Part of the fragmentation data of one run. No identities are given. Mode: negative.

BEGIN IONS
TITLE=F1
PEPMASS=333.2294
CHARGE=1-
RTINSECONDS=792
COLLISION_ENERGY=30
275.151 100
276.153 10
333.229 99
END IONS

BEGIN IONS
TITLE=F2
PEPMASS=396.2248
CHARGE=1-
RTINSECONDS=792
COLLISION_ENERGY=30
50.998 2
61.987 100
78.957 3
311.172 4
END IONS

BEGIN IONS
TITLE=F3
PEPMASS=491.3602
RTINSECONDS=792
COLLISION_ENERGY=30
433.264 100
434.266 19
END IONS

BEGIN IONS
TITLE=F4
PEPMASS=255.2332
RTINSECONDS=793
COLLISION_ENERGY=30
51.931 1
58.039 1
140.069 1
153.019 1
156.971 1
184.095 1
211.206 1
249.025 1
255.233 100
END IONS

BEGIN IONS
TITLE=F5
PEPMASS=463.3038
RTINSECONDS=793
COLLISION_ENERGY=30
61.987 100
78.957 29
140.011 39
152.994 3
196.037 76
197.041 4
265.254 15
266.258 4
267.270 12
401.249 4
403.262 4
463.303 20
END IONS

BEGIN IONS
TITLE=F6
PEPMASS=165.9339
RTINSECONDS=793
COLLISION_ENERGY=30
66.008 40
66.033 10
68.994 21
72.008 6
79.029 4
94.028 4
99.924 4
109.003 3
119.049 3
121.028 10
121.064 5
122.023 3
122.060 10
123.055 5
123.935 4
138.018 2
139.954 6
147.044 4
148.048 55
149.049 5
152.010 4
161.019 3
165.934 100
END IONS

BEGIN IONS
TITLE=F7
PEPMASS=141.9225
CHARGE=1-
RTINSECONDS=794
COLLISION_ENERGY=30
99.924 100
100.924 8
109.933 13
141.923 13
END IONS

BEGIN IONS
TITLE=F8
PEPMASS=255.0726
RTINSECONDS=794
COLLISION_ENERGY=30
67.086 97
130.899 100
END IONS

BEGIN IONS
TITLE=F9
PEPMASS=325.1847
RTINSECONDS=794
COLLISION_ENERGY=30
59.012 1
183.011 1
197.027 2
325.185 100
END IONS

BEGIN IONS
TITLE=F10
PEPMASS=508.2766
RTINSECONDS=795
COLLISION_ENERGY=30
61.987 3
152.995 25
227.033 9
279.202 3
279.233 100
280.237 38
283.265 16
329.001 3
347.014 3
461.099 26
462.100 49
463.097 25
480.113 2
508.278 2
END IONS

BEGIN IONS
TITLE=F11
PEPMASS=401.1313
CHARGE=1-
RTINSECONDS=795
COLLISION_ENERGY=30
251.023 9
269.034 100
270.035 10
287.045 5
END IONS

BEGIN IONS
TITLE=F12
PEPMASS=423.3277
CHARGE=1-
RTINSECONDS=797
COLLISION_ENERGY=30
61.987 11
89.023 2
94.979 2
205.159 26
206.163 2
323.205 1
423.328 100
END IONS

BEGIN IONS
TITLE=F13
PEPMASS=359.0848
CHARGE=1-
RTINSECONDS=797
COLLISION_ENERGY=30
94.979 3
208.976 13
210.955 6
226.987 100
227.987 10
244.997 6
251.024 7
269.035 77
270.035 10
287.045 4
323.206 4
END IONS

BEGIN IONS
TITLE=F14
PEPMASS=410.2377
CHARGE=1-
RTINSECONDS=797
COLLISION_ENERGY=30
61.896 1
61.986 3
72.052 1
78.957 1
79.956 1
94.979 1
124.006 3
152.995 7
278.983 1
340.141 1
391.235 7
392.237 4
410.238 100
END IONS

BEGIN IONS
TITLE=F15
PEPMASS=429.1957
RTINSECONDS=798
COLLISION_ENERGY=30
74.023 5
99.924 2
100.932 6
115.919 100
116.919 5
116.927 6
172.954 6
END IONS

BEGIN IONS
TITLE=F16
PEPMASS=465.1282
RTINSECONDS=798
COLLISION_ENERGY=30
61.987 100
78.957 12
140.011 14
196.037 26
197.041 3
267.270 9
268.274 3
269.249 5
403.262 2
419.051 4
END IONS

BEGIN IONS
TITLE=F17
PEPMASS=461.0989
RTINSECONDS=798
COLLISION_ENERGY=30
61.987 12
74.924 1
78.958 20
116.927 2
140.010 25
152.995 2
163.111 8
164.115 3
196.037 52
225.181 2
265.254 17
283.171 6
284.174 8
295.173 2
310.990 8
329.001 43
330.002 4
347.012 32
348.011 3
384.327 2
401.246 8
443.087 11
449.062 7
450.062 3
461.100 100
END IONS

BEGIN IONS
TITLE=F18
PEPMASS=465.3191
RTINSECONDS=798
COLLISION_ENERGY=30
61.987 100
78.957 18
140.011 22
196.038 44
197.041 4
267.270 13
268.274 5
269.249 22
403.261 4
404.267 2
419.052 6
465.319 18
END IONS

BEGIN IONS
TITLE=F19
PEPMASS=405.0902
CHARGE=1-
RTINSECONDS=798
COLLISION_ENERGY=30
74.023 2
154.946 2
208.975 4
210.955 2
226.987 100
227.987 10
244.997 7
269.034 82
270.035 11
271.032 3
272.033 3
287.044 4
343.052 3
359.085 8
END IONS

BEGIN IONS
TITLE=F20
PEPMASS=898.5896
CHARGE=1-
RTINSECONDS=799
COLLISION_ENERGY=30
112.984 6
116.927 25
125.034 6
164.102 3
168.042 3
259.242 4
283.240 11
283.268 6
303.234 27
305.239 4
327.231 4
329.250 5
347.260 6
396.322 25
444.250 5
453.347 7
566.430 38
567.432 5
697.817 5
794.542 65
795.544 15
806.540 24
807.537 4
824.551 100
825.556 23
836.550 13
854.559 52
855.565 7
END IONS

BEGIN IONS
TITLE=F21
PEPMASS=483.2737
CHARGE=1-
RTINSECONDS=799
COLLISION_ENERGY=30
61.987 10
78.958 3
80.915 4
152.995 11
255.233 100
256.237 10
END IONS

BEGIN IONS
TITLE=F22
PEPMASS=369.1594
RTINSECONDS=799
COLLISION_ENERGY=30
53.922 66
60.011 68
66.897 65
115.919 99
323.152 100
361.042 98
END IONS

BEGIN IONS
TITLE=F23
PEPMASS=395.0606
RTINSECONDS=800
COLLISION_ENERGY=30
59.012 85
61.987 100
99.850 4
135.065 7
147.065 6
164.974 4
226.987 26
270.038 5
277.183 23
310.715 4
349.011 8
377.281 5
END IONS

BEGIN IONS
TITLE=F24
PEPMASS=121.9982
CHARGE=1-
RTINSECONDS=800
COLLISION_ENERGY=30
61.987 10
65.013 2
65.997 45
66.033 5
66.970 2
67.028 3
79.029 3
84.078 2
94.028 100
94.979 10
95.012 34
95.032 5
112.030 2
121.998 27
END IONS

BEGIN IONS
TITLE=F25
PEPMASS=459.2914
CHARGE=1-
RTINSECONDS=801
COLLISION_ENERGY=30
51.034 5
61.986 1
107.048 3
116.927 4
120.011 4
163.112 23
164.115 1
188.968 1
251.223 1
283.147 1
283.171 34
284.175 4
295.170 13
371.216 9
372.219 5
391.283 1
459.292 100
END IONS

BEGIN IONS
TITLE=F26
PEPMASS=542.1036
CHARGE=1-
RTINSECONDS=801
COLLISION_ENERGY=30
61.987 100
224.069 9
225.072 4
255.233 50
256.237 77
257.240 12
274.882 2
276.879 6
481.313 9
END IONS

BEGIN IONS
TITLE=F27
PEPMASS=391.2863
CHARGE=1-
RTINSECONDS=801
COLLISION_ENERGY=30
255.234 1
391.286 100
END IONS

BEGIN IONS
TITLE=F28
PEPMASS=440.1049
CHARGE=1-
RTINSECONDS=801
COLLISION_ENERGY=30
61.987 35
103.039 12
140.011 6
269.034 100
270.036 31
271.031 44
297.203 6
317.820 6
393.294 9
END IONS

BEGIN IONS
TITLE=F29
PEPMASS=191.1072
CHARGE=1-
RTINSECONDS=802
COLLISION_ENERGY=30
176.011 7
191.107 100
END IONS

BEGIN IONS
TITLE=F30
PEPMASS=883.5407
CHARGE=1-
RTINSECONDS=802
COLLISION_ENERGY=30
152.995 4
241.012 8
255.232 3
281.250 7
303.233 11
487.431 2
518.197 100
519.197 13
532.210 14
533.220 95
534.225 13
727.416 2
735.971 2
851.518 3
883.535 8
END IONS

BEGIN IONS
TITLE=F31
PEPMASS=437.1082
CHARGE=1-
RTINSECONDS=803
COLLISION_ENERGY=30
61.987 3
78.957 18
103.039 15
140.011 15
152.995 20
196.037 35
239.237 13
240.240 2
269.035 100
270.036 10
287.045 3
391.247 2
391.286 84
391.338 2
392.290 2
401.132 5
END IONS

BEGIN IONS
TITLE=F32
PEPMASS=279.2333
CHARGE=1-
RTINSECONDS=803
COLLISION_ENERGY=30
59.012 5
99.080 1
113.095 1
121.028 2
122.031 1
152.992 1
179.107 2
217.196 2
232.925 8
261.187 2
279.233 100
END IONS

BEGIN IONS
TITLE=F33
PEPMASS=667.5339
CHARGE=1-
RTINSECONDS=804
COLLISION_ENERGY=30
255.233 100
256.237 10
333.229 8
END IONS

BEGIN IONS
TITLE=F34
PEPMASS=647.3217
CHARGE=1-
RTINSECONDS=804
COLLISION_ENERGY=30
61.986 16
70.031 4
78.957 7
152.995 79
241.012 46
247.252 4
255.234 29
315.051 37
331.265 100
332.268 7
333.927 5
346.920 19
375.965 4
385.682 4
388.967 30
461.010 6
462.003 5
469.211 29
567.416 25
647.320 23
END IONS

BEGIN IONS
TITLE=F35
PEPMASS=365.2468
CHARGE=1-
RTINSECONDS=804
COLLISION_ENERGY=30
51.055 82
70.073 83
200.139 79
275.094 94
348.991 100
END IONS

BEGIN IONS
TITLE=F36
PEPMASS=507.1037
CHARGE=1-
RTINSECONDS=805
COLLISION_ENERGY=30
78.957 4
103.038 2
152.995 3
224.069 9
242.080 2
279.234 6
281.249 73
282.253 22
283.265 14
329.001 9
347.010 8
443.090 2
461.099 100
462.099 20
479.110 5
END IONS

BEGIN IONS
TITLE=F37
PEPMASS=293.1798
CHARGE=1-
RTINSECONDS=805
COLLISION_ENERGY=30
96.959 19
221.154 1
236.104 1
293.180 100
END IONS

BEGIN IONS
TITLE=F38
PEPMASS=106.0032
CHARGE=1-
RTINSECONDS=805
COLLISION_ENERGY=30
51.918 40
59.012 57
72.991 98
75.007 100
END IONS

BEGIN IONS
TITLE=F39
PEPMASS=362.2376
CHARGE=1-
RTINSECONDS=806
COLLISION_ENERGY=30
74.023 3
79.956 1
228.984 1
362.238 100
END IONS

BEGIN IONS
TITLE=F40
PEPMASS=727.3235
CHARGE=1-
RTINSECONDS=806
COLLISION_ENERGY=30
152.994 4
311.296 3
325.185 100
326.188 9
END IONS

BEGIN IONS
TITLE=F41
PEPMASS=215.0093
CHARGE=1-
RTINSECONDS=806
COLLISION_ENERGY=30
59.012 1
129.018 1
144.008 1
199.246 1
202.814 1
205.871 1
205.989 1
215.010 100
END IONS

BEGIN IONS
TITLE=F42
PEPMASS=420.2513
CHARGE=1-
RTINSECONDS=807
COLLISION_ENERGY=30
80.964 15
374.246 100
375.249 12
END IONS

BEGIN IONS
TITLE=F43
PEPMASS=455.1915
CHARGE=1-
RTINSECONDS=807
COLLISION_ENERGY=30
78.917 3
99.924 30
100.924 2
115.919 33
116.927 4
125.927 4
126.928 4
155.951 11
158.918 2
198.950 2
199.958 5
200.966 4
258.974 1
391.235 73
392.239 10
409.191 2
409.246 53
410.247 6
411.188 4
412.193 10
455.193 100
END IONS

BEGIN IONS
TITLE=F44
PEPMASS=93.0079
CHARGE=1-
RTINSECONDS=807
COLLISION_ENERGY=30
65.013 32
65.997 11
93.008 100
END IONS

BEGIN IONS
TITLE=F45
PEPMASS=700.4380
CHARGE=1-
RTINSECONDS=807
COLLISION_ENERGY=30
61.987 8
152.995 5
283.265 4
325.185 100
326.187 7
END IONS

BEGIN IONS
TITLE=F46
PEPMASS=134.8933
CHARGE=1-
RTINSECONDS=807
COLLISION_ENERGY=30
92.024 1
99.924 1
134.893 100
END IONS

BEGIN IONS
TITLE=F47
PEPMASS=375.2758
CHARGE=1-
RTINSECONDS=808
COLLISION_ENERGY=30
147.929 94
156.130 93
202.021 85
250.880 85
280.209 95
287.845 100
END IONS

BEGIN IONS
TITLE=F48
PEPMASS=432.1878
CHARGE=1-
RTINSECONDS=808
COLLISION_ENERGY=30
99.924 2
100.932 4
101.932 4
102.930 5
115.919 96
116.919 78
117.917 100
118.925 9
152.994 4
173.954 2
174.953 4
177.903 7
178.911 7
194.906 5
227.047 28
355.168 19
356.172 6
385.180 9
386.182 6
432.193 12
END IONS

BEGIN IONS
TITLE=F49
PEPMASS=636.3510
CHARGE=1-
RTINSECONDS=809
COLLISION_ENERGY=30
112.984 100
283.266 4
END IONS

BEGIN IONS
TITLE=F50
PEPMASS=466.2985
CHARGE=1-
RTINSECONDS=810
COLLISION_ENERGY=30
58.028 2
61.987 100
63.991 3
74.023 2
78.957 6
107.048 2
140.011 5
163.039 3
178.087 3
180.066 63
181.069 3
196.037 11
197.040 2
268.273 3
269.249 20
420.053 4
421.052 3
422.308 8
466.293 10
END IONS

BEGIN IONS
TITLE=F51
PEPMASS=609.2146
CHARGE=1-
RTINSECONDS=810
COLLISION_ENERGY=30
61.987 6
78.957 43
112.984 23
115.919 49
116.927 49
142.942 5
150.979 20
152.995 79
171.005 36
172.954 34
179.891 51
180.899 37
196.895 77
207.922 6
234.911 5
235.918 24
236.926 100
237.928 7
252.922 10
278.937 7
279.234 19
281.250 7
500.169 6
501.174 26
502.176 6
517.620 6
518.173 8
609.215 26
END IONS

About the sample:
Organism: Mus musculus
Acquired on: Thermo Q Exactive Orbitrap
Preparation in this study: 20 mg kidney homogenized in cold methanol with 2-chlorophenylalanine, filtered; HSS T3 reversed-phase UPLC, Q Exactive Orbitrap, positive and negative modes.
This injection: time: day 21 after surgery; strain: C57BL/6; method: negative mode; treatment: unilateral ischemia-reperfusion (UIR); material: kidney
Title: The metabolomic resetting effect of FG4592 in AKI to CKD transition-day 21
